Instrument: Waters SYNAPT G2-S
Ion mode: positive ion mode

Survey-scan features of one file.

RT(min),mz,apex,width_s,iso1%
14.31,789.4721,3.0e3,30,-
14.31,840.5413,2.9e3,60,-
14.31,815.5240,2.8e3,64,-
14.31,766.5770,1.9e3,55,-
14.40,667.2805,7.5e3,42,28
14.40,783.4328,5.8e3,65,-
14.40,627.2901,5.1e3,42,30
14.40,834.5314,4.5e3,25,-
14.40,601.2745,4.4e3,35,-
14.40,425.3239,3.1e3,56,-
14.40,789.6231,2.5e3,64,-
14.40,833.5338,2.3e3,26,-
14.40,607.4922,2.1e3,47,-
14.40,421.2704,1.7e3,60,-
14.46,800.5716,6.1e3,30,52
14.46,684.1999,5.6e3,16,62
14.46,826.5905,4.5e3,42,66
14.46,783.4946,4.5e3,81,-
14.46,593.5114,2.5e3,90,-
14.46,133.0861,2.5e3,35,-
14.46,280.0958,2.3e3,132,-
14.46,651.5292,2.2e3,64,-
14.46,657.2413,2.1e3,25,-
14.52,814.5614,4.1e3,72,-
14.52,837.5223,2.6e3,47,-
14.52,203.1791,2.2e3,107,-
14.52,712.6041,1.3e3,39,-
14.60,833.5107,5.4e3,64,-
14.60,815.5366,5.1e3,21,-
14.60,281.0507,4.4e3,17,-
14.60,816.5810,3.3e3,39,-
14.60,617.5113,2.6e3,82,-
14.60,718.5312,2.4e3,17,-
14.60,463.2199,1.8e3,26,-
14.60,171.1172,1.5e3,35,-
14.67,812.5489,5.4e3,44,-
14.67,818.5764,3.7e3,42,-
14.67,809.4457,3.6e3,39,65
14.67,788.8909,3.4e3,90,62
14.67,579.5319,2.7e3,77,-
14.67,662.2672,2.0e3,30,-
14.75,590.3563,8.2e3,42,37
14.75,666.2664,4.5e3,56,-
14.75,311.2362,4.2e3,55,-
14.75,785.5120,3.7e3,30,-
14.75,837.5973,3.1e3,52,-
14.75,601.2467,3.0e3,21,-
14.75,293.2254,2.9e3,42,-
14.75,617.2229,2.1e3,17,-
14.75,776.5854,2.1e3,21,-
14.81,817.5738,3.4e3,77,-
14.81,620.2872,3.2e3,17,-
14.90,783.5205,6.6e3,47,-
14.90,149.0236,5.9e3,21,-
14.90,783.9134,4.4e3,30,80
14.90,784.0733,3.1e3,26,-
14.90,758.2155,2.6e3,30,-
14.90,783.9950,2.6e3,26,-
14.90,784.1298,2.2e3,35,-
14.90,783.3761,2.1e3,39,103
14.96,436.2478,7.8e3,26,-
14.96,782.9000,3.1e3,25,-
14.96,783.2160,2.6e3,17,-
15.02,784.4962,7.2e3,21,-
15.02,494.1715,7.0e3,21,-
15.02,472.1898,6.3e3,25,-
15.02,783.6409,4.6e3,35,-
15.02,783.0042,4.1e3,30,97
15.02,281.2254,3.9e3,16,-
15.02,784.1103,3.4e3,17,95
15.02,784.2265,3.0e3,30,-
15.02,801.5243,2.9e3,60,-
15.02,788.4660,2.7e3,42,-
15.02,784.4320,2.7e3,60,-
15.02,635.5202,2.5e3,76,-
15.02,555.2681,2.4e3,21,-
15.02,603.5298,2.1e3,52,-
15.02,841.5407,2.1e3,65,-
15.02,808.4775,1.8e3,25,-
15.10,721.4998,5.7e3,18,-
15.10,251.0461,5.7e3,23,-
15.10,735.5674,5.6e3,51,-
15.10,774.5222,3.2e3,34,-
15.10,784.1862,2.7e3,21,-
15.10,782.4518,2.6e3,44,142
15.10,801.5531,2.0e3,30,-
15.10,589.4796,1.8e3,77,-
15.17,836.6015,5.4e3,30,-
15.17,839.5557,5.0e3,74,-
15.17,782.4668,4.6e3,26,53
15.17,753.4612,1.8e3,26,-
15.17,670.5559,1.6e3,39,-
15.25,788.5414,7.6e3,25,61
15.25,388.2505,6.4e3,21,-
15.25,412.2497,6.2e3,26,-
15.25,573.4845,6.2e3,21,-
15.25,736.4843,5.0e3,21,-
15.25,547.2401,3.8e3,30,-
15.25,803.4765,2.9e3,42,-
15.25,708.5158,2.6e3,39,-
15.25,551.5014,2.5e3,82,-
15.25,619.4686,2.4e3,34,-
15.25,126.0224,2.2e3,39,-
15.25,245.2257,1.9e3,30,-
15.31,363.1707,6.5e3,21,-
15.31,475.2949,5.5e3,21,-
15.31,419.2329,5.5e3,21,-
15.31,794.5227,4.5e3,30,-
15.31,719.5238,3.2e3,37,-
15.31,815.5710,2.9e3,21,-
15.31,740.4635,2.4e3,21,-
15.39,844.5992,7.3e3,34,46
15.39,441.2958,6.7e3,34,-
15.39,769.4741,6.5e3,30,-
15.39,780.5030,5.6e3,30,-
15.39,230.2475,4.9e3,111,-
15.39,800.5782,3.6e3,55,-
15.39,811.5141,3.2e3,25,-
15.39,739.4616,3.1e3,42,-
15.39,387.2860,2.9e3,81,-
15.39,840.5294,2.8e3,42,-
15.39,124.0873,2.8e3,93,-
15.39,553.2497,2.6e3,21,-
15.39,357.1455,2.4e3,26,-
15.46,840.5776,7.8e3,21,-
15.46,785.4493,6.2e3,25,-
15.46,841.4939,5.7e3,60,-
15.46,704.5192,5.3e3,25,-
15.46,641.2648,5.3e3,25,-
15.52,465.2330,5.5e3,16,-
15.52,443.2512,4.3e3,16,-
15.52,463.2195,3.1e3,21,-
15.52,782.4915,2.9e3,17,-
15.52,104.1074,2.3e3,16,-
15.52,429.3190,2.3e3,17,-
15.60,784.5077,7.9e3,17,-
15.60,421.2691,7.9e3,21,-
15.60,725.5517,7.2e3,21,-
15.60,441.2376,7.0e3,25,-
15.60,335.0727,6.4e3,26,-
15.60,562.3249,6.1e3,17,-
15.60,592.2633,5.7e3,17,-
15.60,651.5307,5.4e3,17,-
15.60,723.5372,5.0e3,26,68
15.60,721.4729,4.8e3,21,-
15.60,561.2785,4.6e3,26,-
15.60,464.3839,4.2e3,17,-
15.60,579.2895,4.0e3,21,-
15.60,508.4106,3.4e3,16,-
15.60,573.2992,2.9e3,17,-
15.60,118.0865,2.8e3,17,-
15.60,379.2821,2.1e3,17,-
15.60,835.5309,1.9e3,17,-
15.60,261.0370,1.9e3,17,-
15.60,593.2595,1.7e3,17,-
15.60,534.2905,1.7e3,17,-
15.66,645.3332,2.4e3,17,-
15.89,825.0996,4.6e3,26,-
15.89,843.3700,3.8e3,29,-
15.95,763.5042,8.0e3,12,-
15.95,770.4216,7.8e3,12,-
15.95,814.6019,7.7e3,17,-
15.95,763.4438,6.3e3,26,-
15.95,763.5672,6.2e3,16,-
15.95,770.3720,6.2e3,21,-
15.95,799.6162,5.9e3,26,-
15.95,799.5780,4.7e3,17,-
15.95,836.5049,4.2e3,26,-
15.95,838.6591,3.5e3,21,-
15.95,829.0694,3.3e3,16,-
16.02,808.9957,7.3e3,21,-
16.02,770.5198,7.2e3,26,-
16.02,839.3516,6.3e3,16,-
16.02,808.7739,6.2e3,29,-
16.02,799.4754,6.0e3,16,-
16.02,826.8755,6.0e3,21,-
16.02,808.5335,5.9e3,16,-
16.02,808.9046,5.7e3,29,-
16.02,840.0941,5.4e3,21,-
16.02,770.1391,4.8e3,21,141
16.02,839.4970,4.8e3,26,-
16.10,113.9639,6.6e3,29,-
16.10,835.2498,4.2e3,17,-
16.10,838.5056,2.8e3,38,-
16.24,230.8896,5.5e3,24,-
16.24,552.2040,2.2e3,17,-
16.24,213.8887,2.1e3,17,-
16.30,202.8722,7.2e3,20,-
16.30,244.8664,5.2e3,20,-
16.30,172.8617,4.9e3,20,-
16.30,278.8330,4.3e3,25,-
16.30,245.8650,3.2e3,20,-
16.30,316.7958,3.0e3,15,-
16.30,302.8189,2.8e3,25,-
16.30,173.8695,2.5e3,20,-
16.30,378.7584,2.2e3,20,-
16.30,301.0741,2.1e3,45,-
16.30,386.7788,1.8e3,12,-
16.30,448.7474,1.7e3,12,-
16.30,347.8162,1.5e3,37,-
16.30,436.7239,1.5e3,15,-
16.30,136.0623,1.5e3,37,-
16.30,216.8710,1.0e3,24,-
16.30,454.7657,9.1e2,15,-
16.30,200.8765,7.9e2,15,-
16.30,250.8562,6.9e2,15,-
16.38,363.7883,6.9e3,28,13
16.38,217.8594,4.4e3,25,-
16.38,258.8854,3.5e3,25,-
16.38,435.7180,2.6e3,20,-
16.38,317.7934,1.3e3,20,-
16.38,362.7848,1.2e3,20,-
16.38,395.7616,1.1e3,28,-
16.38,361.7924,1.1e3,24,-
16.38,311.1649,1.1e3,15,-
16.38,280.8347,1.1e3,28,-
16.38,418.7503,9.8e2,24,-
16.38,390.7543,8.0e2,20,-
16.38,350.7629,7.8e2,20,-
16.38,290.8569,5.8e2,40,-
16.44,295.8365,2.9e3,37,-
16.44,408.7859,1.5e3,40,-
16.44,318.8253,1.0e3,20,-
16.44,513.6949,9.0e2,17,-
16.44,431.7770,8.1e2,28,-
16.44,297.8354,7.3e2,48,-
16.44,403.7815,7.2e2,15,-
16.44,544.3358,6.0e2,35,-
16.44,355.7992,6.0e2,20,-
16.44,450.7246,6.0e2,23,-
16.44,520.3357,4.1e2,43,-
16.44,208.9123,3.7e2,32,-
16.50,408.7928,1.3e3,25,-
16.50,340.8077,1.2e3,37,-
16.50,334.7877,9.9e2,28,-
16.50,412.7611,9.8e2,28,-
16.50,435.7524,9.6e2,28,-
16.50,304.8935,6.3e2,23,-
16.50,546.3525,5.8e2,40,-
16.50,368.8330,4.9e2,28,-
16.50,429.2416,4.9e2,28,-
16.50,548.7059,4.7e2,20,-
16.50,359.7976,3.8e2,16,-
16.58,518.3196,2.0e3,41,26
16.58,412.7651,9.8e2,48,-
16.58,317.8181,7.7e2,51,-
16.58,414.2681,6.8e2,33,-
16.58,363.8196,5.5e2,59,-
16.58,440.7638,4.9e2,32,-
16.58,324.8337,4.4e2,36,-
16.58,357.8048,4.1e2,28,-
16.58,290.8639,3.3e2,28,-
16.63,240.8830,8.3e2,79,-
16.63,419.7795,7.9e2,64,-
16.63,397.7970,5.6e2,64,-
16.63,335.8254,4.3e2,41,-
16.63,435.7858,3.9e2,31,-
16.63,334.8275,3.8e2,36,-
16.63,406.7784,2.9e2,40,-
16.71,402.7730,6.3e2,36,-
16.71,353.8321,6.1e2,32,-
16.71,425.7969,5.2e2,41,-
16.71,302.0786,4.1e2,48,-
16.71,469.7573,3.2e2,28,-
16.71,286.8458,2.7e2,28,-
16.77,392.8157,9.3e2,84,-
16.77,395.7918,4.8e2,36,-
16.77,417.7714,4.3e2,28,-
16.77,387.8027,4.2e2,28,-
16.77,318.8622,4.1e2,28,-
16.77,376.8537,3.4e2,31,-
16.77,449.7828,3.0e2,25,-
16.77,389.7815,2.8e2,36,-
16.85,307.8576,1.4e3,28,-
16.85,308.8709,5.0e2,68,-
16.85,407.7900,3.8e2,69,-
16.85,392.8064,3.8e2,36,-
16.85,386.8030,3.5e2,80,-
16.85,195.9131,3.1e2,41,-
16.85,356.8065,2.8e2,48,-
16.85,410.7936,2.5e2,36,-
16.91,367.8369,6.7e2,41,-
16.91,411.7567,5.9e2,41,-
16.91,396.7877,4.0e2,48,-
16.91,309.8489,4.0e2,28,-
16.91,393.8239,3.8e2,40,-
16.91,477.7770,3.4e2,64,-
16.91,394.7879,3.1e2,48,-
16.91,547.7304,2.8e2,31,-
16.91,613.1569,2.4e2,56,-
16.91,504.7332,2.2e2,40,-
16.91,432.8101,1.8e2,36,-
16.96,347.8203,5.3e2,31,-
16.96,348.8853,5.3e2,40,-
16.96,370.8418,4.8e2,41,-
16.96,412.7979,4.1e2,51,-
16.96,434.7790,3.9e2,85,-
16.96,492.7742,3.2e2,105,-
16.96,441.7597,2.8e2,59,-
16.96,447.7827,2.8e2,48,-
16.96,341.8395,2.8e2,56,-
16.96,340.8025,2.8e2,40,-
16.96,486.7613,2.6e2,52,-
16.96,480.7431,2.6e2,31,-
16.96,296.8365,2.4e2,20,-
16.96,502.7631,2.1e2,28,-
17.04,318.8558,5.3e2,64,-
17.04,385.7998,5.2e2,36,-
17.04,330.8488,5.1e2,101,-
17.04,544.3288,4.5e2,35,-
17.04,457.7677,2.8e2,56,-
17.04,397.8325,2.5e2,36,-
17.04,616.6962,1.6e2,48,-
17.10,367.8298,8.9e2,64,-
17.10,401.8014,6.2e2,20,-
17.10,402.8132,5.1e2,49,-
17.10,424.7901,4.6e2,36,-
17.10,340.8385,4.1e2,35,-
17.10,469.7895,4.1e2,56,-
17.10,360.8835,4.0e2,25,-
17.10,402.7799,2.6e2,21,-
17.10,509.7552,2.2e2,36,-
17.10,398.8291,2.2e2,31,-
17.10,534.2929,1.9e2,43,-
17.18,385.8401,7.9e2,61,20
17.18,285.8801,5.3e2,41,-
17.18,308.8606,3.9e2,51,-
17.18,355.0718,3.4e2,36,-
17.18,375.8487,3.4e2,48,-
17.18,385.8100,2.9e2,44,-
17.18,564.7014,2.6e2,36,-
17.24,301.8458,6.6e2,39,-
17.24,319.8569,3.6e2,51,-
17.24,586.3057,3.4e2,39,-
17.24,353.8287,3.2e2,28,-
17.24,365.8290,2.7e2,44,-
17.24,455.7940,2.1e2,28,-
17.24,437.8114,2.0e2,62,-
17.24,429.7948,1.8e2,33,-
17.31,309.8598,5.0e2,31,-
17.31,461.7766,3.8e2,48,-
17.31,407.8283,2.7e2,44,-
17.31,408.8244,2.4e2,85,-
17.37,518.3123,5.8e2,51,-
17.37,345.8545,5.5e2,93,-
17.37,347.8506,3.9e2,71,-
17.37,385.8490,3.7e2,23,-
17.37,357.8377,3.6e2,43,-
17.37,370.8313,3.5e2,36,-
17.37,460.8037,2.6e2,31,-
17.37,391.8168,2.5e2,23,-
17.37,400.8055,2.1e2,59,-
17.37,404.8113,1.9e2,41,-
17.37,387.8060,1.9e2,68,-
17.43,329.8428,6.4e2,69,-
17.43,552.7464,5.5e2,93,-
17.43,334.8220,4.8e2,98,-
17.43,345.8504,3.8e2,44,-
17.43,413.7962,2.7e2,56,-
17.43,468.7565,2.6e2,20,-
17.43,357.8157,1.6e2,28,-
17.51,292.8976,6.0e2,52,-
17.51,467.7865,4.1e2,28,-
17.51,282.9047,3.9e2,84,-
17.51,484.1129,3.6e2,94,-
17.51,267.8746,3.4e2,69,-
17.51,335.8540,3.4e2,28,-
17.51,463.7749,3.3e2,36,-
17.51,369.8405,3.2e2,24,-
17.51,269.9109,3.1e2,51,-
17.51,480.2716,2.0e2,28,-
17.51,542.7176,1.8e2,28,-
17.51,497.1127,1.8e2,56,-
17.56,439.7905,3.9e2,28,-
17.56,453.7866,3.6e2,86,-
17.56,470.7871,3.0e2,62,-
17.56,492.7862,2.3e2,33,-
17.64,470.7960,4.2e2,57,-
17.64,308.8643,3.4e2,16,-
17.64,409.8173,3.3e2,81,-
17.64,325.8378,3.2e2,49,-
17.64,314.8777,3.0e2,69,-
17.64,387.8376,2.5e2,73,-
17.64,429.7719,2.5e2,56,-
17.64,309.8536,2.4e2,32,-
17.64,361.8164,2.3e2,57,-
17.64,371.8059,2.3e2,26,-
17.70,365.1091,5.2e2,16,-
17.70,279.8609,4.4e2,28,-
17.70,331.8418,4.1e2,49,-
17.70,368.8305,3.6e2,28,-
17.70,313.8829,3.2e2,39,-
17.70,387.8439,3.2e2,29,-
17.70,554.7476,3.0e2,42,-
17.70,323.8311,2.3e2,46,-
17.70,456.7595,1.9e2,33,-
17.70,363.8099,1.9e2,28,-
17.70,359.8397,1.8e2,37,-
17.78,308.8731,4.1e2,31,-
17.78,224.9113,2.7e2,54,-
